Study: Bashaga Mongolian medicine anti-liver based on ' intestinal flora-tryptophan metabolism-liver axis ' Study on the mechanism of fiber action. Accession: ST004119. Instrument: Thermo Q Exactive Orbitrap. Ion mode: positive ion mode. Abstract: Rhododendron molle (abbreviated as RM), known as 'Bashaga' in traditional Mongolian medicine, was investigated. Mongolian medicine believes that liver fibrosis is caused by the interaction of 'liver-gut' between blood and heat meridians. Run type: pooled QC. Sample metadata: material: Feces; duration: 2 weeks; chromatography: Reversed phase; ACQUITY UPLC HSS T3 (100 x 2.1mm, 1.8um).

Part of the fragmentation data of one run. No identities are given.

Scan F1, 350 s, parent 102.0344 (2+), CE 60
92.303   42, 88.024   175, 79.019   236, 76.516   193, 74.097   142, 74.061   45, 67.511   233, 61.049   66, 61.041   328, 60.045   231, 58.505   23, 58.066   831, 56.966   999, 56.050   54

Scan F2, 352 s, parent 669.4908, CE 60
669.492   999, 520.777   34, 488.459   38, 81.114   36, 72.879   27

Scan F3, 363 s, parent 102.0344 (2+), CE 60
92.307   74, 92.301   41, 88.024   251, 79.019   177, 76.516   211, 74.097   143, 74.061   30, 67.511   227, 61.049   86, 61.041   342, 60.045   259, 58.066   806, 56.966   999, 56.050   63

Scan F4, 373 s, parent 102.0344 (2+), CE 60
88.024   221, 85.521   23, 79.019   174, 76.516   215, 74.097   95, 74.061   50, 67.511   255, 61.049   81, 61.041   342, 60.045   250, 58.505   21, 58.066   846, 56.966   999, 56.050   53

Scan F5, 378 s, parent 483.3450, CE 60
483.346   999, 317.806   20, 95.086   17, 81.070   17, 66.049   17, 59.050   19, 55.055   18, 52.034   15

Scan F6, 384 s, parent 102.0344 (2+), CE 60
88.024   261, 79.019   183, 76.516   267, 74.097   175, 74.061   73, 72.082   33, 67.511   165, 61.049   91, 61.041   352, 60.045   331, 58.506   34, 58.066   999, 56.966   984, 56.050   29

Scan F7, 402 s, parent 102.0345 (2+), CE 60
92.306   63, 88.024   135, 79.019   155, 76.516   179, 74.097   128, 74.061   51, 72.082   29, 67.511   234, 61.049   65, 61.041   257, 60.045   286, 58.066   999, 56.966   862, 56.050   74

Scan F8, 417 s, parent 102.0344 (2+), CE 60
90.526   22, 88.024   142, 84.081   56, 79.019   122, 76.516   177, 74.097   167, 74.061   56, 67.511   152, 61.049   83, 61.041   359, 60.045   264, 58.066   999, 56.966   698, 56.050   44

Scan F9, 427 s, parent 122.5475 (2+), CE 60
107.073   92, 105.070   54, 99.532   78, 97.029   48, 95.050   38, 90.527   76, 88.024   531, 79.055   41, 79.019   517, 76.516   184, 70.013   55, 67.511   254, 58.505   55, 56.966   999

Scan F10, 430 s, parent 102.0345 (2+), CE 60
92.305   34, 88.024   126, 84.082   36, 79.019   143, 76.516   136, 74.097   139, 74.061   76, 67.511   138, 61.049   91, 61.041   298, 60.045   266, 58.066   999, 56.966   589, 56.050   39

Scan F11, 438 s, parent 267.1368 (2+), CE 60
172.952   999, 166.840   516, 154.941   605, 136.457   486, 85.324   408, 82.972   431, 82.802   496, 81.071   426, 74.549   421, 67.055   657, 57.013   483, 56.966   500, 50.575   446

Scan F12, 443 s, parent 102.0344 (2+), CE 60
92.304   40, 88.024   116, 79.019   110, 76.516   120, 74.097   151, 74.061   55, 72.082   49, 67.511   130, 61.049   85, 61.041   325, 60.045   287, 58.066   999, 56.966   497, 56.050   41

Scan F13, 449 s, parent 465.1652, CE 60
465.165   999, 215.007   56, 132.051   45, 131.084   42, 91.055   73, 81.071   47, 79.055   50, 69.071   66, 67.055   57, 57.937   36

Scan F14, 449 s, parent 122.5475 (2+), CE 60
107.073   107, 105.070   63, 99.532   71, 97.029   47, 95.050   51, 90.526   105, 88.024   559, 79.055   52, 79.019   619, 76.516   229, 70.013   65, 67.511   285, 58.506   69, 56.966   999

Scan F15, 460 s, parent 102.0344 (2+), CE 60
88.024   90, 84.081   34, 79.019   87, 76.516   83, 74.097   171, 74.061   53, 72.082   38, 67.511   100, 61.049   72, 61.040   317, 60.045   252, 58.066   999, 56.966   376, 56.050   37

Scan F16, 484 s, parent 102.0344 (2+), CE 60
88.024   49, 79.018   51, 76.516   46, 74.097   150, 74.061   69, 72.082   35, 67.511   39, 61.049   92, 61.040   279, 60.045   248, 58.066   999, 56.966   265, 56.050   56

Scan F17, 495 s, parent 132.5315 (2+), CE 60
135.970   271, 118.968   241, 117.960   783, 115.965   159, 109.516   136, 107.013   97, 100.511   368, 99.007   80, 98.008   978, 97.512   80, 97.010   136, 89.003   999, 88.005   139, 59.931   97

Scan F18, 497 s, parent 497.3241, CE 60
497.323   999, 384.922   29, 215.250   29, 195.949   25, 161.170   27, 124.099   25, 98.984   30, 86.097   30, 73.029   26, 67.055   29

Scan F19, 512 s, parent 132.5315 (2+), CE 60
135.970   231, 118.968   265, 117.960   752, 115.964   149, 109.516   110, 107.013   86, 100.511   378, 98.008   888, 97.512   71, 97.010   140, 89.003   999, 88.507   65, 88.005   126, 59.931   91

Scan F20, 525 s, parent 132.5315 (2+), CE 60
135.970   235, 118.968   218, 117.960   726, 115.964   133, 109.516   117, 107.013   90, 100.510   379, 98.508   68, 98.008   923, 97.512   74, 97.010   148, 89.003   999, 88.005   133, 59.931   74

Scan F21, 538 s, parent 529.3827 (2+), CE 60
177.113   140, 133.086   491, 105.070   38, 92.306   22, 89.343   23, 89.060   999, 87.045   206, 85.102   127, 83.086   24, 80.055   26

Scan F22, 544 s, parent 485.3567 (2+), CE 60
177.112   119, 133.086   378, 131.070   24, 102.068   27, 92.306   82, 90.064   31, 89.060   999, 87.045   200, 85.102   111, 85.029   71, 73.066   41, 73.029   342, 71.086   223, 69.071   23

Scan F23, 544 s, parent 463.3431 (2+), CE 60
177.112   147, 133.086   439, 107.071   22, 102.068   28, 92.303   51, 89.060   999, 87.045   99, 85.102   93, 80.055   27, 73.066   77, 73.029   325, 71.086   191, 69.071   23, 67.055   30

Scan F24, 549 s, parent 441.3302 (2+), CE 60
177.113   41, 173.021   40, 155.011   446, 133.086   137, 98.985   999, 95.086   75, 89.060   323, 87.044   61, 85.102   40, 81.071   71, 73.029   115, 71.086   80, 69.071   68, 67.055   51

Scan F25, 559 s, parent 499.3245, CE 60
499.324   999, 417.937   26, 210.197   29, 146.097   29, 129.049   29, 91.055   27, 87.045   32, 59.050   49, 52.954   20

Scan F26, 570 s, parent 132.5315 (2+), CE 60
135.970   239, 118.968   255, 117.960   746, 115.964   147, 109.516   106, 107.013   93, 100.511   346, 98.008   999, 97.512   76, 97.010   141, 90.001   81, 89.003   999, 88.005   141, 59.931   76

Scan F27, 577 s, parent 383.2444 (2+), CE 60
157.016   214, 143.000   229, 140.984   360, 131.000   399, 116.985   237, 109.101   186, 95.086   370, 93.071   236, 91.055   222, 81.071   708, 79.055   348, 69.071   268, 67.055   999, 55.055   352

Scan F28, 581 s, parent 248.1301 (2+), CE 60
144.103   257, 124.088   196, 118.107   188, 111.509   186, 98.097   293, 95.855   189, 95.086   355, 93.070   239, 92.304   646, 91.055   226, 81.071   999, 79.055   291, 67.055   993, 55.055   384

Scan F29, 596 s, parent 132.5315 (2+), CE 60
135.970   240, 118.968   225, 117.960   749, 115.964   139, 109.516   128, 107.013   82, 100.511   352, 98.008   959, 97.010   159, 90.001   74, 89.003   999, 88.507   72, 88.005   140, 59.931   82

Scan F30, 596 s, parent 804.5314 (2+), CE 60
333.992   27, 317.706   24, 310.284   52, 309.279   999, 232.145   20, 179.129   24, 177.112   23, 137.060   28, 133.086   156, 111.044   26

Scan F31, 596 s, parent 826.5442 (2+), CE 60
1345.807   36, 1280.655   29, 1247.497   29, 1224.695   29, 826.556   117, 665.102   33, 615.212   29, 500.201   33, 490.145   29, 419.225   29, 310.283   96, 309.279   999, 177.112   31, 133.086   200

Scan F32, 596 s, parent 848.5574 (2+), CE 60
1098.454   32, 1043.437   26, 816.422   28, 310.281   187, 309.279   999, 239.149   24, 228.569   20, 177.112   29, 133.086   207

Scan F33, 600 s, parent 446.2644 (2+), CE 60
423.264   126, 319.216   357, 232.152   194, 204.139   182, 180.630   124, 180.128   521, 172.112   130, 158.097   102, 146.097   999, 145.089   94, 131.073   116, 130.065   117, 118.066   185, 87.045   423

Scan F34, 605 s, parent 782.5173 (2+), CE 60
1327.111   36, 1316.395   35, 1310.786   34, 1183.131   34, 690.608   33, 468.246   31, 310.283   125, 309.314   42, 309.279   999, 184.073   129, 177.112   32, 133.086   239, 125.000   35, 111.044   43

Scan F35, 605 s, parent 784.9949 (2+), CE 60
1551.959   88, 1398.839   62, 1288.730   74, 1287.722   296, 1244.699   259, 1243.691   848, 1049.560   58, 641.830   50, 481.266   55, 451.806   44, 310.283   99, 309.278   999, 184.073   277, 124.999   72

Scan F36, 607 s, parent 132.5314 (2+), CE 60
135.970   232, 118.968   274, 117.960   820, 115.964   154, 109.516   137, 107.013   121, 100.510   338, 99.006   80, 98.008   999, 97.512   82, 97.010   147, 89.003   947, 88.005   133, 59.931   88

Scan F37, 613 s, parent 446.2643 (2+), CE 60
365.221   70, 319.217   408, 232.152   91, 204.138   222, 180.128   443, 158.096   77, 146.097   999, 130.065   152, 118.065   157, 117.057   65, 106.065   63, 91.055   152, 87.045   576, 67.055   74

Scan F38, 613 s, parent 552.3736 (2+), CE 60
307.264   439, 133.086   405, 111.045   100, 109.102   218, 105.071   117, 99.044   401, 95.086   637, 93.070   256, 92.305   337, 91.055   109, 89.060   779, 87.045   453, 81.071   999, 79.055   480

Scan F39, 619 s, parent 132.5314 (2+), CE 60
135.970   236, 118.968   246, 117.960   808, 115.964   149, 109.516   131, 107.013   105, 100.510   330, 98.008   999, 97.512   89, 97.010   143, 89.503   70, 89.003   873, 88.005   143, 59.931   77

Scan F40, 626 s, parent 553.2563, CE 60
553.257   999, 91.056   206, 89.061   406, 81.071   334, 79.055   274, 67.055   425, 55.896   209, 55.055   226

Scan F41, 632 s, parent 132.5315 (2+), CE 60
135.970   238, 118.968   222, 117.960   717, 115.964   138, 109.516   141, 107.013   112, 100.511   354, 98.509   73, 98.008   999, 97.512   79, 97.010   152, 89.003   897, 88.005   119, 59.931   71

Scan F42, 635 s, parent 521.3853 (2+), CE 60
990.925   38, 470.620   33, 282.263   39, 177.112   166, 133.086   446, 92.308   43, 92.302   124, 89.060   999, 87.045   165, 85.102   69, 81.071   36, 79.055   38, 73.066   36, 73.029   297

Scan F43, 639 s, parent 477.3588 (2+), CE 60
177.112   118, 133.086   382, 124.081   26, 92.307   50, 92.301   37, 90.064   26, 89.060   999, 87.045   97, 85.102   128, 80.055   27, 73.066   70, 73.029   288, 71.086   211, 69.071   34

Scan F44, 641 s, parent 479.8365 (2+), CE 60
809.551   99, 765.537   128, 745.428   110, 657.366   372, 613.341   273, 569.313   315, 525.289   299, 177.111   125, 133.086   293, 92.306   122, 89.060   999, 85.102   152, 71.086   387, 69.071   99

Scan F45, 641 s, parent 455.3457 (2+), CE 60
177.112   138, 141.073   31, 133.086   415, 124.081   34, 102.068   61, 99.027   28, 92.304   84, 89.060   999, 87.045   138, 85.101   124, 80.055   27, 73.066   37, 73.029   322, 71.086   247

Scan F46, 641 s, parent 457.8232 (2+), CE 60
897.612   133, 721.504   150, 701.390   201, 613.341   243, 569.317   368, 525.289   260, 481.264   140, 133.086   267, 91.055   132, 89.060   999, 85.102   152, 81.071   202, 71.086   333, 69.071   144

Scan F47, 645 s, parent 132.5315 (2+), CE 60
135.970   231, 118.968   251, 117.960   829, 115.964   170, 109.516   118, 107.013   124, 100.510   330, 98.509   65, 98.008   999, 97.512   86, 97.010   136, 89.003   865, 88.005   121, 59.931   90

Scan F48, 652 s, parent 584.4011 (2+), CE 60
284.266   140, 283.263   999, 145.102   122, 142.078   140, 133.086   205, 119.086   229, 105.070   274, 95.086   142, 93.070   160, 92.305   152, 91.055   308, 89.060   357, 87.045   150, 81.071   163

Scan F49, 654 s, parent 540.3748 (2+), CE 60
284.265   107, 283.263   999, 283.231   28, 177.112   49, 155.071   29, 133.086   163, 99.045   124, 95.086   93, 92.307   41, 92.301   32, 89.060   341, 87.045   173, 85.102   28, 81.071   88

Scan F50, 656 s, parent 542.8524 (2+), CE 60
829.441   93, 786.415   268, 785.410   714, 289.216   79, 284.266   177, 283.294   76, 283.263   999, 263.200   90, 165.091   471, 99.044   89, 95.086   175, 89.060   209, 87.045   693, 81.071   186

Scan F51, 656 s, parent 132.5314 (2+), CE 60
135.970   243, 118.968   239, 117.960   778, 115.965   152, 109.516   149, 107.013   96, 100.511   336, 98.008   999, 97.512   76, 97.010   155, 89.003   997, 88.507   78, 88.005   161, 59.931   85

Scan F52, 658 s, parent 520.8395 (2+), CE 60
786.410   74, 785.409   198, 742.380   90, 741.384   658, 452.267   72, 284.267   205, 283.263   999, 99.045   126, 95.086   88, 92.307   181, 92.301   156, 89.061   306, 87.045   93, 81.071   95

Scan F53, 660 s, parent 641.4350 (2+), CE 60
519.209   38, 310.284   56, 309.279   999, 133.086   214, 111.044   142, 109.102   52, 99.044   197, 97.102   39, 95.086   153, 93.071   58, 92.307   48, 92.302   42, 91.055   48, 89.060   330

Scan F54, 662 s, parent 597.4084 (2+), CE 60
310.282   124, 309.279   999, 155.071   73, 133.086   205, 111.045   58, 109.102   61, 99.045   191, 95.086   115, 95.050   38, 93.070   86, 92.307   66, 89.060   388, 87.045   250, 83.086   74

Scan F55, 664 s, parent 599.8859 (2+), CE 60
1005.630   161, 961.598   131, 917.485   76, 874.472   278, 873.463   888, 310.282   190, 309.279   999, 133.086   194, 99.045   155, 95.086   150, 93.070   78, 89.060   447, 87.045   596, 85.102   60

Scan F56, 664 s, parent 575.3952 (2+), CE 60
310.283   163, 309.279   999, 133.086   198, 111.044   82, 109.102   89, 99.045   213, 95.086   268, 93.070   131, 92.304   88, 91.055   138, 89.060   382, 87.045   227, 83.086   144, 81.071   431

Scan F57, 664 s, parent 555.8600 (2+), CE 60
829.432   354, 786.418   326, 785.412   965, 310.281   156, 309.279   999, 133.086   116, 99.045   223, 95.086   240, 93.070   132, 91.055   103, 89.060   342, 83.086   168, 81.071   303, 79.055   174

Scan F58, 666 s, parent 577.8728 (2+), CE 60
961.601   125, 873.455   232, 830.437   297, 829.437   934, 310.282   161, 309.279   999, 99.045   255, 95.086   223, 93.070   199, 91.055   122, 89.060   241, 87.045   72, 83.086   200, 81.071   348

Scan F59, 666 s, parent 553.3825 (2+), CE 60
310.283   167, 309.279   999, 133.086   233, 111.044   99, 99.045   183, 95.086   168, 93.070   104, 92.304   104, 89.060   403, 87.045   203, 83.086   119, 83.050   95, 81.071   242, 79.055   112

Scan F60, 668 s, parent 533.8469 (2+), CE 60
1049.654   109, 873.545   128, 785.408   396, 742.390   254, 741.388   941, 310.283   166, 309.279   999, 99.045   163, 95.086   223, 93.070   158, 89.060   188, 83.086   157, 81.071   210, 79.055   166
